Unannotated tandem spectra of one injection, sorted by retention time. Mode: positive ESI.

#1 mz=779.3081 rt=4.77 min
{"ms2": [[779.314, 10], [751.303, 1], [737.287, 37], [722.423, 27], [720.281, 1], [719.276, 100], [677.263, 1], [621.309, 45], [565.246, 3], [509.184, 4], [453.122, 1]]}

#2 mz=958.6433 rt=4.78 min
{"ms2": [[958.641, 47], [779.331, 6], [737.287, 12], [719.277, 31], [621.308, 100], [565.245, 9], [509.184, 7], [338.341, 2], [335.175, 2]]}

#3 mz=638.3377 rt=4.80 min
{"ms2": [[638.332, 11], [623.520, 8], [623.315, 9], [623.125, 12], [622.930, 12], [622.360, 15], [621.305, 100], [565.243, 67], [509.181, 51], [453.120, 20], [335.175, 22], [279.113, 15], [271.204, 15], [223.051, 10]]}

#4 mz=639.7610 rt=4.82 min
{"ms2": [[623.317, 29], [622.310, 100], [567.252, 4], [566.250, 26], [565.245, 4], [511.189, 5], [510.187, 37], [509.183, 12], [454.125, 9], [453.121, 5], [336.179, 5], [280.117, 4], [279.114, 4], [223.051, 6]]}

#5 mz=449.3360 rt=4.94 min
{"ms2": [[449.336, 33], [436.343, 52], [436.234, 7], [419.350, 3], [419.316, 11], [419.166, 3], [413.267, 84], [391.285, 48], [301.146, 5], [279.157, 20], [167.037, 5], [149.023, 48], [59.085, 3], [59.062, 100]]}

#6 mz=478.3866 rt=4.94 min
{"ms2": [[478.388, 32], [458.419, 100], [456.980, 2], [449.331, 2], [441.405, 2], [440.411, 2], [391.277, 2], [336.184, 1], [325.310, 26], [174.150, 5], [156.139, 1], [88.114, 89], [88.077, 4], [59.063, 1]]}

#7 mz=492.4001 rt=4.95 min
{"ms2": [[492.402, 23], [478.449, 8], [478.389, 71], [478.352, 4], [475.298, 13], [458.419, 100], [449.360, 4], [363.172, 10], [325.314, 19], [307.109, 4], [306.073, 2], [149.024, 4], [102.129, 67], [60.083, 6]]}

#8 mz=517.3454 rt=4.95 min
{"ms2": [[517.349, 100], [512.429, 3], [512.413, 11], [512.392, 18], [458.421, 5], [449.362, 9], [435.348, 23], [429.331, 10], [417.358, 5], [407.351, 13], [391.355, 6], [379.353, 4], [375.321, 16], [327.201, 4]]}

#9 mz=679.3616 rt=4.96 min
{"ms2": [[679.361, 100], [661.296, 1], [643.441, 1], [643.291, 83], [626.411, 4], [621.307, 12], [565.241, 2], [509.184, 2], [59.063, 20]]}

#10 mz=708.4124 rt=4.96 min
{"ms2": [[708.412, 100], [706.158, 2], [684.301, 1], [679.558, 1], [679.495, 2], [679.360, 46], [643.434, 1], [643.289, 17], [626.410, 1], [625.315, 1], [621.307, 3], [565.247, 1], [88.114, 29], [88.076, 1]]}

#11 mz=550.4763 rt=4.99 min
{"ms2": [[550.484, 34], [508.261, 4], [490.389, 1], [490.254, 1], [485.454, 2], [485.358, 100], [467.344, 2], [441.372, 1], [383.367, 6], [184.078, 1], [165.090, 2], [88.113, 22]]}

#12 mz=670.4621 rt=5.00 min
{"ms2": [[670.467, 60], [653.484, 3], [640.341, 9], [625.410, 13], [623.316, 100], [622.309, 4], [590.485, 3], [567.254, 13], [566.245, 3], [511.192, 7], [510.190, 5], [505.350, 3], [385.294, 2], [105.071, 2]]}

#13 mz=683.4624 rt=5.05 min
{"ms2": [[683.461, 100], [666.338, 4], [643.289, 15], [623.429, 5], [623.314, 25], [622.312, 3], [621.305, 4], [610.271, 4], [567.252, 3], [563.294, 3], [494.389, 3], [413.270, 2], [352.355, 11], [59.062, 8]]}

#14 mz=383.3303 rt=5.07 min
{"ms2": [[383.331, 30], [354.372, 100], [284.294, 14], [279.089, 1]]}

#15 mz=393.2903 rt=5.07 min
{"ms2": [[393.294, 35], [383.330, 97], [354.372, 100], [348.323, 4], [284.295, 17], [281.184, 4], [281.163, 5], [280.165, 4], [279.162, 4], [168.037, 8], [167.034, 5], [151.026, 24], [150.026, 41], [149.022, 53]]}

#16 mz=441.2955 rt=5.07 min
{"ms2": [[441.296, 100], [393.296, 25], [383.330, 41], [364.204, 4], [354.371, 53], [281.161, 6], [171.095, 2], [169.038, 3], [167.034, 9], [151.028, 11], [150.026, 26], [149.025, 18], [88.112, 34], [59.066, 2]]}

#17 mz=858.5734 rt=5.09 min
{"ms2": [[858.573, 100], [798.467, 2], [717.555, 43], [717.400, 1], [717.369, 1], [540.428, 5], [521.446, 1], [521.427, 1], [408.911, 1], [396.226, 1], [184.073, 14], [59.062, 7]]}

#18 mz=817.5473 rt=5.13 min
{"ms2": [[817.548, 100], [800.519, 12], [744.457, 18], [688.394, 48], [675.542, 78], [632.331, 16], [576.268, 8], [526.290, 6], [470.228, 8], [364.185, 5], [219.174, 19], [184.073, 42], [179.106, 5], [163.111, 6]]}

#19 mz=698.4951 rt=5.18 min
{"ms2": [[656.168, 5], [653.478, 3], [653.444, 3], [639.454, 100], [638.452, 11], [608.464, 94], [590.453, 9], [519.364, 6], [515.463, 61], [514.460, 12], [501.356, 3], [385.296, 5], [184.073, 11], [119.086, 3]]}

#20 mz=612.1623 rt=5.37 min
{"ms2": [[612.159, 56], [595.130, 21], [523.259, 100], [436.340, 14], [391.282, 19], [373.077, 12], [355.070, 59], [299.061, 77], [297.081, 62], [281.049, 9], [225.043, 9], [223.062, 31], [215.083, 9], [159.080, 30]]}

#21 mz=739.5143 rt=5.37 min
{"ms2": [[739.506, 100], [680.437, 10], [625.516, 35], [625.358, 4], [612.157, 3], [556.439, 3], [523.370, 2], [523.257, 5], [503.287, 2], [355.070, 3], [339.285, 3], [299.062, 6], [297.081, 2], [88.114, 3]]}

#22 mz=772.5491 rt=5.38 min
{"ms2": [[772.550, 100], [770.063, 1], [739.512, 35], [739.361, 1], [723.547, 1], [680.484, 1], [680.438, 6], [625.517, 7], [612.160, 1], [523.258, 1], [520.347, 1], [355.066, 1], [339.294, 1], [184.072, 22]]}

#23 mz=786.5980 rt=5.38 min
{"ms2": [[786.592, 100], [772.546, 72], [768.552, 5], [754.537, 3], [739.508, 10], [680.438, 2], [600.511, 3], [575.503, 13], [568.336, 2], [350.173, 4], [339.290, 2], [337.277, 2], [311.261, 2], [184.073, 28]]}

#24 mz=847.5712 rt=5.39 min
{"ms2": [[847.560, 92], [838.586, 3], [838.564, 2], [838.477, 100], [830.520, 2], [788.490, 3], [786.616, 2], [786.589, 4], [774.469, 4], [770.504, 4], [687.388, 3], [631.322, 4], [552.340, 10], [219.174, 15]]}

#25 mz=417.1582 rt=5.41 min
{"ms2": [[417.158, 100], [366.372, 90], [361.095, 4], [349.345, 12], [340.355, 7], [335.174, 8], [331.335, 6], [305.032, 3], [279.116, 5], [279.093, 3], [229.001, 6], [223.053, 4], [147.117, 10], [57.071, 3]]}

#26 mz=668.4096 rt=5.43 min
{"ms2": [[668.403, 21], [666.386, 29], [651.378, 65], [623.351, 22], [622.347, 5], [621.345, 100], [595.316, 35], [539.257, 7], [509.186, 3], [415.179, 4], [253.121, 6], [231.077, 5], [215.141, 5], [159.079, 8]]}

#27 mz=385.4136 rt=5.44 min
{"ms2": [[368.376, 24], [368.272, 13], [362.338, 100], [345.235, 4], [345.200, 5], [340.351, 9], [256.256, 3], [245.193, 4], [237.012, 4], [117.090, 1], [97.102, 4], [88.112, 2], [59.062, 1], [57.072, 2]]}

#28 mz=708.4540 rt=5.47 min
{"ms2": [[708.445, 29], [701.555, 100], [683.553, 2], [621.350, 3], [184.073, 33], [88.113, 7]]}

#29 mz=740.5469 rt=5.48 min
{"ms2": [[740.544, 100], [738.163, 1], [711.535, 69], [711.492, 90], [709.251, 1], [708.419, 2], [705.532, 1], [653.455, 1], [652.468, 22], [557.508, 1], [528.475, 17], [350.338, 2], [313.275, 2], [88.112, 9]]}

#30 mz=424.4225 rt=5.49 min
{"ms2": [[424.424, 28], [411.441, 34], [411.411, 22], [411.365, 19], [411.204, 12], [407.330, 25], [388.351, 61], [366.378, 9], [352.354, 4], [239.150, 8], [216.979, 4], [151.026, 8], [149.022, 8], [59.062, 100]]}

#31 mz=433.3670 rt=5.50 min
{"ms2": [[433.368, 26], [429.372, 100], [401.342, 3], [317.248, 3], [307.299, 6], [219.137, 3], [205.124, 5], [191.106, 4], [177.090, 5], [165.090, 28], [163.112, 5], [159.117, 2], [149.096, 4], [127.074, 4]]}

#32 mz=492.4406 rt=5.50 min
{"ms2": [[492.441, 16], [475.294, 1], [470.196, 1], [469.365, 100], [447.349, 4], [429.372, 19], [307.108, 1], [165.091, 2], [102.128, 4]]}

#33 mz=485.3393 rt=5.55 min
{"ms2": [[485.338, 94], [478.389, 100], [478.353, 28], [467.357, 3], [449.426, 3], [449.350, 55], [436.342, 44], [431.377, 13], [391.280, 20], [219.064, 6], [101.058, 5], [59.072, 4], [59.062, 23]]}

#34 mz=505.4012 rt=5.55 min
{"ms2": [[505.394, 64], [485.425, 10], [485.369, 20], [485.335, 74], [485.295, 36], [478.386, 46], [449.344, 10], [449.334, 6], [373.011, 7], [123.118, 2], [59.088, 4], [59.062, 100]]}

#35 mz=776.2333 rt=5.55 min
{"ms2": [[776.232, 100], [741.195, 15], [727.573, 70], [727.517, 14], [593.454, 7], [503.107, 13], [445.119, 21], [429.088, 19], [371.101, 45], [359.030, 9], [355.070, 33], [299.062, 13], [223.062, 7], [184.073, 27]]}

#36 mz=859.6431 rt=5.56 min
{"ms2": [[778.535, 100], [778.229, 13], [776.513, 4], [776.237, 4], [469.362, 11], [469.326, 7], [413.265, 68], [373.098, 3], [371.100, 3], [359.026, 3], [357.065, 4], [355.071, 3], [299.061, 3], [184.072, 21]]}

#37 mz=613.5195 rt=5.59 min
{"ms2": [[613.519, 100], [611.583, 3], [596.139, 6], [540.507, 3], [356.070, 8], [355.070, 5], [327.291, 10], [300.063, 5], [299.061, 6], [298.083, 4], [297.084, 4], [264.265, 3], [225.043, 3], [223.064, 3]]}

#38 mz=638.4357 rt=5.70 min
{"ms2": [[638.430, 100], [621.306, 90], [565.247, 19], [551.501, 8], [551.323, 54], [509.182, 22], [495.264, 40], [453.120, 7], [439.201, 68], [383.139, 31], [327.079, 26], [279.113, 5], [223.051, 6], [88.112, 33]]}

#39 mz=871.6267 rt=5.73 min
{"ms2": [[854.568, 100], [184.073, 28], [88.112, 6], [88.076, 1]]}

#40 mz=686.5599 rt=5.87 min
{"ms2": [[686.554, 8], [668.539, 10], [627.532, 100], [524.503, 1], [506.489, 5], [488.486, 2], [395.314, 2], [341.304, 17], [268.259, 1], [250.250, 4], [203.177, 1]]}

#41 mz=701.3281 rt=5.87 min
{"ms2": [[686.560, 14], [684.478, 2], [669.452, 2], [668.539, 21], [627.531, 100], [625.554, 2], [524.494, 4], [506.488, 15], [341.306, 9], [268.261, 2], [250.251, 17], [238.248, 2], [184.088, 2], [184.072, 9]]}

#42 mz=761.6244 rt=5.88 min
{"ms2": [[757.554, 73], [703.572, 100], [185.075, 5], [184.072, 63]]}

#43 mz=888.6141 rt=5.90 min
{"ms2": [[888.618, 18], [830.567, 100], [628.536, 61], [627.532, 46], [342.308, 3], [341.304, 6], [184.072, 10]]}

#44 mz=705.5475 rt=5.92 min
{"ms2": [[703.322, 3], [687.569, 4], [186.077, 12], [185.076, 31], [184.073, 100], [124.999, 2]]}

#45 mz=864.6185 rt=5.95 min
{"ms2": [[864.621, 18], [828.549, 13], [806.569, 100], [769.475, 3], [645.482, 4], [184.073, 10]]}

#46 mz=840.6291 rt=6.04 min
{"ms2": [[782.569, 100], [781.479, 3], [745.555, 8], [657.482, 3], [184.073, 14]]}

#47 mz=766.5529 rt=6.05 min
{"ms2": [[729.589, 64], [729.519, 4], [728.523, 4], [711.578, 2], [707.509, 2], [707.463, 25], [670.443, 4], [625.509, 17], [624.504, 3], [623.503, 2], [583.469, 19], [561.487, 5], [184.073, 100], [146.981, 4]]}

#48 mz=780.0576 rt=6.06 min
{"ms2": [[778.534, 100], [778.061, 2], [721.471, 4], [720.463, 8], [719.462, 35], [597.478, 4], [596.469, 9], [595.469, 46], [574.492, 2], [573.485, 8], [463.223, 1], [184.073, 40], [146.981, 3]]}

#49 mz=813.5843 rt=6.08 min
{"ms2": [[813.578, 45], [804.549, 100], [754.506, 2], [753.578, 1], [745.476, 44], [630.518, 3], [628.537, 9], [627.531, 3], [621.484, 59], [599.502, 11], [502.332, 1], [465.234, 1], [184.073, 6], [146.982, 3]]}

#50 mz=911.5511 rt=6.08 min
{"ms2": [[911.561, 100], [813.677, 2], [813.581, 24], [813.518, 2], [804.547, 14], [754.509, 2], [745.474, 5], [651.539, 3], [630.519, 4], [629.545, 2], [628.531, 7], [621.479, 4], [502.324, 2], [283.018, 7]]}

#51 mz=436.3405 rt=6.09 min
{"ms2": [[436.341, 44], [419.284, 2], [413.265, 100], [391.283, 32], [345.213, 2], [344.195, 2], [343.205, 2], [301.143, 5], [279.160, 6], [261.148, 5], [167.034, 10], [149.023, 48], [71.086, 2], [57.073, 2]]}

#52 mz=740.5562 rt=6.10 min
{"ms2": [[740.552, 100], [681.489, 1], [676.234, 1], [616.175, 13], [599.501, 37], [557.505, 1], [557.162, 2], [306.278, 1], [184.072, 17]]}

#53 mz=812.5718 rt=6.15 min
{"ms2": [[812.579, 97], [807.568, 3], [806.565, 100], [805.618, 63], [805.553, 12], [804.559, 1], [753.505, 4], [746.480, 4], [629.511, 9], [627.530, 11], [623.500, 3], [622.485, 3], [185.075, 2], [184.073, 34]]}

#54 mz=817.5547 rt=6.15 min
{"ms2": [[812.579, 25], [809.575, 2], [808.573, 3], [807.570, 18], [806.567, 100], [770.476, 3], [769.473, 16], [646.486, 3], [645.483, 12], [629.511, 2], [627.533, 2], [623.501, 3], [550.326, 4], [184.072, 23]]}

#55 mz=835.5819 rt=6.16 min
{"ms2": [[835.591, 64], [832.581, 100], [186.076, 1], [185.075, 3], [184.073, 32]]}

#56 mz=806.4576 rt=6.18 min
{"ms2": [[803.985, 33], [623.501, 4], [568.338, 2], [550.328, 4], [496.338, 8], [478.327, 3], [185.167, 7], [185.064, 9], [184.959, 8], [184.862, 6], [184.851, 3], [184.073, 100], [125.000, 9], [86.097, 4]]}

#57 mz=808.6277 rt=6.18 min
{"ms2": [[806.565, 9], [805.987, 11], [186.078, 16], [185.076, 35], [184.073, 100], [125.000, 4]]}

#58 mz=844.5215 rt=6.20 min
{"ms2": [[844.519, 59], [833.577, 2], [832.574, 1], [828.548, 100], [825.542, 2], [806.563, 2], [785.448, 10], [770.563, 1], [769.475, 37], [661.455, 1], [645.482, 40], [623.500, 5], [184.073, 4]]}

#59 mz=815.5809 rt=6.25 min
{"ms2": [[808.589, 1], [807.572, 9], [806.570, 9], [782.566, 43], [717.587, 10], [699.575, 2], [674.521, 14], [630.548, 1], [516.513, 1], [264.269, 1], [184.073, 100], [125.000, 4]]}

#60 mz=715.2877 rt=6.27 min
{"ms2": [[574.512, 12], [574.489, 100], [573.504, 24], [309.226, 4], [267.022, 8], [184.094, 10], [184.073, 60]]}

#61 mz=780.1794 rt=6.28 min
{"ms2": [[761.576, 5], [760.575, 54], [759.571, 100], [758.568, 61], [721.476, 24], [597.483, 20], [575.503, 5], [186.076, 1], [185.076, 5], [184.073, 53], [146.981, 3]]}

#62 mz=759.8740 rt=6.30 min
{"ms2": [[757.142, 14], [576.504, 2], [503.330, 1], [497.341, 3], [496.337, 3], [186.077, 2], [185.075, 32], [184.959, 7], [184.862, 4], [184.850, 2], [184.072, 100], [166.062, 1], [124.999, 8], [86.097, 3]]}

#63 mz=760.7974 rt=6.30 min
{"ms2": [[758.139, 8], [186.077, 19], [185.075, 42], [184.072, 100], [124.999, 4], [86.097, 2]]}

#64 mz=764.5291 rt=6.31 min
{"ms2": [[764.528, 100], [761.578, 32], [623.503, 90], [579.534, 79], [340.285, 1], [253.251, 1], [186.078, 3], [185.076, 4], [184.073, 9]]}

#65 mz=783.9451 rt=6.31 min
{"ms2": [[781.063, 11], [764.527, 3], [623.502, 4], [579.534, 3], [497.341, 2], [496.339, 2], [186.077, 3], [185.075, 34], [184.960, 5], [184.863, 1], [184.851, 2], [184.073, 100], [125.000, 8], [86.097, 3]]}

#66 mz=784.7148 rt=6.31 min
{"ms2": [[782.059, 8], [186.077, 15], [185.076, 38], [184.073, 100], [124.999, 4], [86.097, 1]]}

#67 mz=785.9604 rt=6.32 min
{"ms2": [[783.056, 2], [187.080, 2], [186.077, 17], [185.076, 31], [184.073, 100], [124.999, 3]]}

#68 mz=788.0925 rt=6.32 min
{"ms2": [[786.579, 8], [785.579, 100], [784.575, 4], [758.590, 1], [187.080, 1], [186.077, 6], [185.076, 11], [184.073, 26]]}

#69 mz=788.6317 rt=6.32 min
{"ms2": [[788.633, 3], [786.604, 3], [786.569, 6], [785.660, 1], [785.577, 100], [784.588, 2], [783.561, 3], [782.564, 2], [770.594, 3], [758.569, 3], [605.510, 2], [186.077, 4], [185.077, 5], [184.072, 12]]}

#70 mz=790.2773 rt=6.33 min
{"ms2": [[788.603, 18], [785.579, 23], [782.569, 27], [761.445, 3], [649.561, 3], [649.516, 100], [605.550, 4], [575.500, 4], [527.335, 3], [526.327, 10], [502.327, 8], [479.332, 3], [478.326, 18], [184.073, 15]]}

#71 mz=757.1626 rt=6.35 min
{"ms2": [[755.606, 2], [755.553, 1], [584.544, 1], [185.075, 5], [184.072, 100], [125.000, 2]]}

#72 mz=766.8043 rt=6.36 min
{"ms2": [[759.571, 4], [758.569, 100], [757.556, 3], [756.557, 1], [749.549, 3], [625.508, 16], [624.505, 2], [623.501, 1], [581.540, 18], [580.537, 21], [579.532, 5], [184.073, 17]]}

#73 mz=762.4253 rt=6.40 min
{"ms2": [[760.142, 3], [600.555, 5], [579.532, 100], [187.080, 7], [186.077, 30], [185.076, 33], [184.073, 71]]}

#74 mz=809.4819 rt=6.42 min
{"ms2": [[806.994, 14], [805.617, 2], [523.356, 3], [522.355, 2], [185.075, 28], [184.960, 5], [184.850, 2], [184.073, 100], [125.000, 6], [86.097, 2]]}

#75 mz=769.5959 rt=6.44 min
{"ms2": [[758.569, 5], [752.550, 7], [740.522, 11], [628.529, 1], [599.501, 29], [580.538, 100], [579.534, 10], [313.273, 3], [184.073, 4]]}

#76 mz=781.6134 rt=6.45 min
{"ms2": [[781.616, 87], [769.585, 6], [761.577, 3], [760.576, 8], [759.570, 9], [758.566, 10], [722.481, 26], [721.477, 4], [598.488, 17], [597.481, 4], [580.537, 42], [579.530, 5], [576.505, 5], [184.073, 100]]}

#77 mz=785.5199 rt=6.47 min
{"ms2": [[783.071, 15], [602.521, 1], [523.357, 2], [522.355, 2], [185.075, 29], [184.960, 5], [184.851, 2], [184.073, 100], [125.000, 6], [86.097, 2]]}

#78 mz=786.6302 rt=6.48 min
{"ms2": [[784.070, 8], [186.077, 14], [185.076, 38], [184.073, 100], [125.000, 3]]}

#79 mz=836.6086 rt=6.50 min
{"ms2": [[836.605, 100], [807.567, 1], [806.562, 1], [796.583, 12], [785.582, 1], [580.538, 2], [579.533, 1], [186.076, 1], [185.075, 3], [184.072, 14]]}

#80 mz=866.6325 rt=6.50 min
{"ms2": [[866.631, 22], [836.603, 57], [808.582, 100], [806.560, 1], [185.074, 1], [184.072, 19]]}

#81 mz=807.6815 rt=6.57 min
{"ms2": [[805.990, 2], [805.044, 3], [796.582, 4], [789.624, 4], [784.584, 2], [748.494, 3], [624.500, 2], [185.075, 1], [184.073, 100], [124.999, 2]]}

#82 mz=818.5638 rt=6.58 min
{"ms2": [[811.598, 12], [810.593, 25], [809.587, 26], [808.582, 52], [807.633, 40], [807.572, 11], [806.564, 11], [789.623, 3], [784.584, 3], [760.574, 4], [759.490, 16], [635.497, 15], [185.075, 4], [184.073, 100]]}

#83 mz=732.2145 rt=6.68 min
{"ms2": [[730.258, 2], [714.599, 3], [185.076, 9], [184.073, 100], [124.999, 2]]}

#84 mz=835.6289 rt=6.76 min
{"ms2": [[832.924, 13], [822.598, 5], [185.076, 28], [184.960, 2], [184.073, 100], [125.000, 4]]}

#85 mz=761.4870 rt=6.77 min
{"ms2": [[759.149, 19], [757.620, 3], [578.520, 2], [505.346, 1], [497.342, 4], [496.337, 3], [185.075, 31], [184.959, 7], [184.864, 4], [184.850, 3], [184.073, 100], [125.000, 8], [86.098, 4]]}

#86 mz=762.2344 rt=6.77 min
{"ms2": [[760.146, 5], [759.145, 1], [186.077, 10], [185.076, 31], [184.073, 100], [124.999, 4], [86.097, 2]]}

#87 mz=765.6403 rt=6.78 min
{"ms2": [[763.590, 100], [762.596, 2], [580.536, 15], [579.538, 2], [187.079, 2], [186.077, 12], [185.076, 15], [184.073, 32]]}

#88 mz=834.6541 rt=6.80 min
{"ms2": [[831.925, 24], [783.570, 2], [651.529, 2], [550.326, 3], [524.368, 6], [506.358, 2], [185.167, 5], [185.065, 6], [184.959, 7], [184.863, 4], [184.850, 3], [184.072, 100], [125.000, 8], [86.097, 3]]}

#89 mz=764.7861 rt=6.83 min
{"ms2": [[762.591, 66], [579.533, 74], [187.081, 8], [186.077, 34], [185.076, 42], [184.073, 100]]}

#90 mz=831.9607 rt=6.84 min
{"ms2": [[829.925, 2], [813.617, 1], [812.607, 18], [811.602, 73], [810.598, 73], [794.604, 100], [786.596, 2], [773.509, 30], [761.586, 2], [760.585, 3], [649.515, 25], [627.529, 2], [185.076, 4], [184.073, 70]]}

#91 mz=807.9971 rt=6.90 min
{"ms2": [[788.605, 14], [787.601, 53], [786.599, 93], [749.506, 5], [625.514, 5], [603.534, 3], [524.372, 3], [506.363, 2], [502.328, 1], [185.075, 4], [184.961, 1], [184.073, 100], [125.000, 4]]}

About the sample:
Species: Mus musculus
Time: 10 months
Material: plasma
Treatment: maternal Mediterranean high-fat diet, no BPA
Title: Metabolomics Workbench ST000670 - GNPS - Exposure to high fat diets and bisphenol
Keywords: Metabolomics Workbench, ST000670, MS analysis
